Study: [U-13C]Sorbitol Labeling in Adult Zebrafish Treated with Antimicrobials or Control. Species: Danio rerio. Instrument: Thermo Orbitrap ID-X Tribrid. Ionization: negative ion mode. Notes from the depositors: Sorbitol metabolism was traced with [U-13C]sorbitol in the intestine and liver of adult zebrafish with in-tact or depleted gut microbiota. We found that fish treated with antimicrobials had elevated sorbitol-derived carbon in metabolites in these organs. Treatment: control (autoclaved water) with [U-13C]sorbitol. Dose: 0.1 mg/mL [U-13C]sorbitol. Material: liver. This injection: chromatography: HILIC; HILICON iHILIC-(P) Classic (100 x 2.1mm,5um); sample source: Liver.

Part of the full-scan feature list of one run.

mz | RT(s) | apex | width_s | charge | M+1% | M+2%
299.150 | 90 | 5.1e3 | 4 | - | - | -
568.268 | 90 | 5.1e3 | 3 | - | - | -
239.092 | 90 | 4.5e3 | 6 | - | - | -
496.267 | 90 | 4.5e3 | 2 | - | - | -
341.161 | 90 | 4.3e3 | 4 | - | - | -
464.314 | 90 | 4.3e3 | 2 | - | - | -
85.029 | 90 | 4.1e3 | 7 | - | - | -
267.160 | 90 | 4.0e3 | 11 | - | - | -
205.087 | 90 | 3.9e3 | 3 | - | - | -
359.171 | 90 | 3.7e3 | 6 | - | - | -
502.293 | 90 | 2.9e3 | 5 | - | - | -
391.021 | 90 | 2.7e3 | 13 | - | - | -
175.097 | 91 | 4.6e4 | 3 | - | - | -
163.076 | 91 | 4.5e4 | 3 | - | - | -
169.087 | 91 | 3.7e4 | 4 | - | - | -
155.071 | 91 | 3.2e4 | 5 | - | - | -
199.097 | 91 | 2.8e4 | 4 | - | - | -
211.097 | 91 | 1.9e4 | 4 | - | - | -
242.049 | 91 | 1.9e4 | 3 | - | - | -
115.076 | 91 | 1.8e4 | 3 | - | - | -
217.108 | 91 | 1.5e4 | 4 | - | - | -
149.061 | 91 | 1.4e4 | 3 | - | - | -
197.081 | 91 | 1.3e4 | 4 | - | - | -
220.064 | 91 | 1.2e4 | 2 | - | - | -
261.134 | 91 | 1.2e4 | 4 | - | - | -
256.065 | 91 | 1.2e4 | 2 | - | - | -
259.118 | 91 | 1.1e4 | 8 | - | - | -
597.304 | 91 | 1.1e4 | 3 | - | - | -
247.118 | 91 | 9.4e3 | 6 | - | - | -
229.108 | 91 | 9.3e3 | 4 | - | - | -
193.087 | 91 | 8.1e3 | 3 | - | - | -
151.043 | 91 | 7.7e3 | 5 | - | - | -
303.144 | 91 | 6.8e3 | 5 | - | - | -
345.192 | 91 | 6.6e3 | 5 | - | - | -
167.071 | 91 | 6.5e3 | 3 | - | - | -
245.103 | 91 | 5.7e3 | 6 | - | - | -
271.155 | 91 | 5.7e3 | 3 | - | - | -
202.116 | 91 | 5.4e3 | 5 | - | - | -
277.155 | 91 | 5.3e3 | 2 | - | - | -
301.165 | 91 | 4.7e3 | 12 | - | - | -
